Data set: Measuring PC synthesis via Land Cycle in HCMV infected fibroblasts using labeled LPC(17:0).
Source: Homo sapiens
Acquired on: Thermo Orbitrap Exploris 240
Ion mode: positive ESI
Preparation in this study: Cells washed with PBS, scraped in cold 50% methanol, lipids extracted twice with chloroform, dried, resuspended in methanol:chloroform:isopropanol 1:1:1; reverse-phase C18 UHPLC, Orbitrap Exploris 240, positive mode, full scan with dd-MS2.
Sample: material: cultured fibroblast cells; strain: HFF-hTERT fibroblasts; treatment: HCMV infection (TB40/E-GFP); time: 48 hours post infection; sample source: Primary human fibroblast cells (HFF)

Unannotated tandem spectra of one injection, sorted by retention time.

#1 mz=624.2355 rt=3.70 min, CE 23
Peak m/z   Rel. Int.
67.012     50
221.084    74
239.095    100
295.104    75
342.259    54
369.124    82
532.654    65

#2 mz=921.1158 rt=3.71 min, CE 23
Peak m/z   Rel. Int.
170.902    2
179.796    2
277.882    2
317.098    2
323.128    2
653.897    2
657.352    2
657.731    2
669.772    2
705.038    2
717.770    2
791.158    100
792.161    6
853.128    4
860.625    2

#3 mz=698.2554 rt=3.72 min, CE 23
Peak m/z   Rel. Int.
144.173    36
239.095    51
295.104    100
354.908    37
399.893    41

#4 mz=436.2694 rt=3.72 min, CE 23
Peak m/z   Rel. Int.
54.178     84
57.909     100
70.473     79
119.184    76
153.382    77
165.249    84
257.457    76
339.011    91

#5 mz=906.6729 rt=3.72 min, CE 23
Peak m/z   Rel. Int.
111.994    30
117.091    100
139.031    26
175.133    48
177.928    26
299.062    43
355.071    39
429.090    61
447.929    29
476.058    26
491.089    27
566.828    27
599.120    28
625.818    32
627.195    26
791.161    70
792.164    36
800.210    26

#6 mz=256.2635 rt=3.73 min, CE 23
Peak m/z   Rel. Int.
256.263    100

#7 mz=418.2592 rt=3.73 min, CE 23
Peak m/z   Rel. Int.
133.915    90
225.820    86
408.085    100

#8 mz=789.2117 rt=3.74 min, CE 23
Peak m/z   Rel. Int.
95.917     1
143.830    1
148.903    1
193.050    19
194.053    11
195.055    4
202.089    2
377.460    1
771.182    13
772.185    100
773.190    2

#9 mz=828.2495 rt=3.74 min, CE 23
Peak m/z   Rel. Int.
162.110    33
420.127    28
455.994    33
722.292    33
811.221    100

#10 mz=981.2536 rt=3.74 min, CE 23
Peak m/z   Rel. Int.
141.064    4
193.050    9
194.053    5
224.128    4
271.219    4
385.092    9
386.094    9
441.859    4
599.116    6
791.157    30
792.164    11
793.166    7
793.601    4
963.227    7
964.228    100

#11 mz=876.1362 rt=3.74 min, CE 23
Peak m/z   Rel. Int.
138.868    2
226.193    2
358.288    2
791.158    100
792.165    6

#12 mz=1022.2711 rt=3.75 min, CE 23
Peak m/z   Rel. Int.
193.050    8
237.076    2
385.092    9
429.118    9
577.132    1
791.158    3
792.158    2
961.221    1
1005.245   100
1006.249   4

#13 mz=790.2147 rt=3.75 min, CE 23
Peak m/z   Rel. Int.
109.967    6
125.899    6
193.050    10
194.053    15
527.213    6
772.181    17
773.187    100

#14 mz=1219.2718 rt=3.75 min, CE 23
Peak m/z   Rel. Int.
152.149    1
315.160    1
462.886    1
516.414    1
533.577    1
568.522    1
599.936    2
633.113    2
649.077    2
686.839    1
791.159    15
792.160    6
793.166    2
893.700    1
983.190    2
1111.747   2
1158.522   2
1219.268   100

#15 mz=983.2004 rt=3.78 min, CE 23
Peak m/z   Rel. Int.
983.200    100

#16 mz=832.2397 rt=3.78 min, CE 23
Peak m/z   Rel. Int.
96.899     7
118.157    7
221.085    11
235.999    9
239.095    20
281.051    15
292.696    8
299.061    33
355.070    100
375.809    8
395.252    7
415.037    13
429.089    12
503.105    9
547.626    7
577.128    9
714.170    7
815.212    30

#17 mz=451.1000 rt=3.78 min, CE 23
Peak m/z   Rel. Int.
62.786     8
72.815     7
73.653     9
85.396     7
126.825    7
136.235    7
229.205    7
451.100    100

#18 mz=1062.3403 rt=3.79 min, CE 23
Peak m/z   Rel. Int.
147.895    16
276.847    14
290.900    17
356.883    16
502.953    17
599.119    17
665.641    18
791.159    100
792.163    49

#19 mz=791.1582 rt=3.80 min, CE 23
Peak m/z   Rel. Int.
791.157    100

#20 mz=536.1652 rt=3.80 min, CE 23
Peak m/z   Rel. Int.
74.897     25
121.048    24
217.121    26
281.052    31
299.062    100
394.111    28
435.313    30
466.974    26

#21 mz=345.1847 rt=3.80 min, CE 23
Peak m/z   Rel. Int.
102.923    96
175.106    84
203.068    90
292.150    100

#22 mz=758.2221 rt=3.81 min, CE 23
Peak m/z   Rel. Int.
149.045    6
167.056    6
201.828    4
221.085    10
239.095    12
281.052    21
295.104    7
299.062    100
341.018    10
355.070    32
359.029    35
391.401    4
415.036    37
429.089    48
452.784    4
503.107    51
666.889    5
758.224    6

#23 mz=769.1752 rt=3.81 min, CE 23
Peak m/z   Rel. Int.
149.023    3
193.049    91
194.053    1
385.092    3
769.176    100

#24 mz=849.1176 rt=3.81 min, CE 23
Peak m/z   Rel. Int.
117.091    3
370.879    2
379.192    2
476.227    2
574.224    2
599.120    2
791.158    100
792.158    5

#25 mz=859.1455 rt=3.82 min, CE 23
Peak m/z   Rel. Int.
99.886     4
115.843    3
116.839    4
118.917    4
128.987    4
251.269    3
310.384    4
555.252    4
791.157    100
792.157    7

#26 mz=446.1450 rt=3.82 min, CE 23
Peak m/z   Rel. Int.
117.962    100
234.941    95
265.960    96

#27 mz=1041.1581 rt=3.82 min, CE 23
Peak m/z   Rel. Int.
125.835    2
196.782    2
572.061    2
766.279    2
791.159    12
792.161    4
983.201    100
984.202    7
1033.368   2

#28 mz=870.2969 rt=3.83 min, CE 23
Peak m/z   Rel. Int.
102.128    100
217.787    3
327.364    3
346.227    2
487.910    3
517.783    3
703.026    3

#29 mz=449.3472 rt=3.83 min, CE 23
Peak m/z   Rel. Int.
202.089    100
294.882    55
314.983    60
365.106    47
367.814    52

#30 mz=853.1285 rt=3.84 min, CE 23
Peak m/z   Rel. Int.
108.115    2
781.109    6
793.164    4
825.134    11
827.194    2
853.128    100

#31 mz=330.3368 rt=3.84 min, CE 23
Peak m/z   Rel. Int.
57.067     2
68.928     3
100.883    2
108.083    2
186.953    3
192.019    3
196.253    3
208.826    2
320.010    3
330.337    100

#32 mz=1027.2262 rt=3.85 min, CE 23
Peak m/z   Rel. Int.
118.960    1
123.070    1
272.333    1
551.111    1
603.625    1
777.597    1
791.075    1
791.153    8
792.162    4
1027.226   100

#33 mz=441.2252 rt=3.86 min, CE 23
Peak m/z   Rel. Int.
176.945    4
190.805    5
394.311    5
441.225    100

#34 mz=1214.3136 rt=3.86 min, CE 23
Peak m/z   Rel. Int.
149.024    2
193.050    13
237.076    2
385.092    9
429.118    7
577.134    8
621.160    10
769.176    3
791.157    8
792.162    4
983.204    2
984.203    1
1153.259   4
1197.286   100
1198.288   10

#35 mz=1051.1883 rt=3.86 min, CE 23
Peak m/z   Rel. Int.
224.256    4
249.178    4
330.719    4
451.209    4
452.462    4
462.381    4
509.246    4
791.158    40
792.162    8
871.764    4
983.083    5
983.201    100
983.325    7
984.208    9
998.592    4

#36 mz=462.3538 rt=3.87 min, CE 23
Peak m/z   Rel. Int.
96.704     85
157.123    100
172.414    70
254.804    78

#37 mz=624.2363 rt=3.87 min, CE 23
Peak m/z   Rel. Int.
88.044     90
173.193    88
271.036    97
323.791    100
482.312    87

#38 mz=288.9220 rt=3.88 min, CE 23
Peak m/z   Rel. Int.
62.994     44
70.001     45
90.977     72
220.935    100

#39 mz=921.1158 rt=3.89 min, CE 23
Peak m/z   Rel. Int.
150.127    2
379.994    2
407.150    2
610.834    3
616.078    3
791.158    100
792.162    4
808.466    3

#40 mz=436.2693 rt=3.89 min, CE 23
Peak m/z   Rel. Int.
57.022     83
116.088    100
142.945    98
246.924    83
271.186    91
280.802    90
292.023    89
330.127    96
350.680    81

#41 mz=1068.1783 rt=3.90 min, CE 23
Peak m/z   Rel. Int.
125.912    2
440.965    3
471.525    3
599.117    3
689.616    3
791.156    15
792.164    7
793.163    4
983.200    100
984.207    6

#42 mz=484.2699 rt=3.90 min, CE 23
Peak m/z   Rel. Int.
52.830     31
53.148     33
56.270     32
65.770     37
134.450    39
177.037    37
193.543    35
197.266    36
484.275    100

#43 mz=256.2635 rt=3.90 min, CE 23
Peak m/z   Rel. Int.
256.263    100

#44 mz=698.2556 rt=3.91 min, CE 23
Peak m/z   Rel. Int.
74.999     35
92.904     35
120.092    37
128.832    35
131.114    38
221.084    44
239.095    54
242.244    39
295.102    56
326.101    42
369.123    100
644.040    38
646.584    40

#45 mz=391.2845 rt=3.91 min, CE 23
Peak m/z   Rel. Int.
69.028     97
93.919     94
168.022    100
168.894    94
183.846    93
348.951    89

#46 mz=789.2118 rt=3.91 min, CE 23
Peak m/z   Rel. Int.
186.908    1
193.050    14
194.053    8
195.055    4
473.362    1
619.985    1
771.184    11
772.185    100
773.176    1

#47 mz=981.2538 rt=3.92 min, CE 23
Peak m/z   Rel. Int.
179.829    1
193.050    8
194.053    6
195.055    1
257.067    2
293.292    1
385.091    8
386.096    9
387.098    5
388.101    3
552.356    2
791.158    7
792.162    3
793.164    3
930.905    1
963.223    7
964.227    100
965.232    3

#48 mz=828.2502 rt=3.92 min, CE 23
Peak m/z   Rel. Int.
193.050    14
247.303    12
687.855    10
744.601    10
811.224    100

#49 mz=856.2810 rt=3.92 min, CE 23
Peak m/z   Rel. Int.
230.053    93
314.256    86
509.619    84
514.137    100
527.714    84
712.000    90
722.522    100

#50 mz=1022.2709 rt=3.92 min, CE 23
Peak m/z   Rel. Int.
193.050    9
237.076    2
371.799    2
385.091    12
429.118    12
577.133    2
791.160    6
792.163    2
793.164    2
961.221    3
983.200    3
1005.245   100
1006.248   5

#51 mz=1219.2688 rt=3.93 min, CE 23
Peak m/z   Rel. Int.
146.062    1
160.844    1
168.957    1
171.098    1
253.845    1
433.393    1
442.511    1
613.338    1
791.158    10
792.163    6
983.198    5
984.203    1
1029.548   1
1219.268   100

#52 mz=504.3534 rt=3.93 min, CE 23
Peak m/z   Rel. Int.
177.944    55
182.794    55
210.889    67
228.198    57
233.969    47
282.052    58
299.062    100
413.997    65
416.037    61

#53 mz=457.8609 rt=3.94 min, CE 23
Peak m/z   Rel. Int.
102.140    96
145.550    93
158.482    97
192.053    91
263.147    100

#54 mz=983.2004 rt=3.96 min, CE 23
Peak m/z   Rel. Int.
983.200    100

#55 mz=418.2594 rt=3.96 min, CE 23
Peak m/z   Rel. Int.
60.091     87
60.926     90
64.083     89
72.937     100
211.758    95

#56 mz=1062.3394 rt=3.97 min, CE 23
Peak m/z   Rel. Int.
136.978    17
266.939    16
473.383    15
539.815    18
791.158    100
792.162    39
983.202    42
984.205    22

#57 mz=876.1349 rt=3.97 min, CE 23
Peak m/z   Rel. Int.
126.029    3
210.793    3
236.897    3
348.084    3
539.447    3
618.783    3
791.157    100
792.163    9

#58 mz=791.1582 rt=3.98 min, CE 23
Peak m/z   Rel. Int.
791.158    100

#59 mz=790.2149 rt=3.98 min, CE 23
Peak m/z   Rel. Int.
117.091    5
146.911    5
159.824    5
175.133    7
193.050    15
194.053    9
302.923    7
523.072    5
531.953    6
613.445    6
772.183    14
773.187    100

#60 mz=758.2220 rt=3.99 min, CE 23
Peak m/z   Rel. Int.
101.097    4
149.045    6
150.044    4
167.056    10
202.066    6
221.084    13
225.043    6
239.095    17
281.051    26
295.104    8
299.062    100
341.019    8
355.070    37
359.029    25
415.037    35
429.089    54
503.108    43
758.222    8

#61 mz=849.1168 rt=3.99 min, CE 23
Peak m/z   Rel. Int.
94.132     3
175.133    3
323.770    2
324.178    2
347.669    2
388.287    3
536.042    3
544.784    3
791.158    100
792.162    5

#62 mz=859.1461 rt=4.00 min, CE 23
Peak m/z   Rel. Int.
173.938    5
407.126    5
462.810    5
716.848    4
791.158    100

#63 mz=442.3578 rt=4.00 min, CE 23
Peak m/z   Rel. Int.
394.668    90
415.146    80
415.178    100

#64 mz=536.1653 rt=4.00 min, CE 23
Peak m/z   Rel. Int.
129.147    18
187.949    19
270.104    20
281.052    21
299.062    100
332.303    24
415.036    39
448.173    23
450.892    20
503.108    38

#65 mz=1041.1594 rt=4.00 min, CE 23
Peak m/z   Rel. Int.
136.979    2
163.090    2
168.132    2
228.935    2
240.755    2
252.882    2
352.316    2
754.611    2
791.160    14
792.172    3
903.535    2
983.201    100
984.207    8

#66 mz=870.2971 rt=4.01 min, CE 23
Peak m/z   Rel. Int.
92.865     3
102.128    100
117.083    3
183.777    3
235.130    3
295.163    3
335.981    3
377.156    3
512.179    3
685.853    3
759.869    3
863.105    3

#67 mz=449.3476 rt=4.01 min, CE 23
Peak m/z   Rel. Int.
95.061     84
104.115    88
185.206    100
373.005    95

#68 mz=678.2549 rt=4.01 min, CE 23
Peak m/z   Rel. Int.
89.059     90
133.086    76
149.951    52
159.187    44
177.112    72
226.908    45
291.231    100
352.700    53
457.349    50
661.454    95

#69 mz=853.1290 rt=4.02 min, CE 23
Peak m/z   Rel. Int.
103.933    2
112.960    2
213.222    2
219.873    2
265.837    2
355.118    2
680.734    2
781.107    7
793.165    3
825.133    16
853.128    100

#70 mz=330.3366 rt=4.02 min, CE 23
Peak m/z   Rel. Int.
69.934     3
83.872     2
84.072     2
110.006    3
139.010    3
187.112    3
276.063    3
300.266    3
330.337    100

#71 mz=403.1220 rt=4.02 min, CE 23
Peak m/z   Rel. Int.
54.977     37
76.945     47
84.872     42
185.217    36
283.262    100
284.267    61

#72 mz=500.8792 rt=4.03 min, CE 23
Peak m/z   Rel. Int.
359.257    92
371.163    100
434.209    72
482.388    57

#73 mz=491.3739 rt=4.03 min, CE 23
Peak m/z   Rel. Int.
218.770    71
371.165    100
380.776    89

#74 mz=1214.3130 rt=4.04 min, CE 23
Peak m/z   Rel. Int.
193.049    12
237.076    2
385.091    9
429.117    5
577.134    8
621.159    11
791.159    8
792.160    3
983.200    2
984.199    1
1153.259   4
1197.286   100
1198.290   8
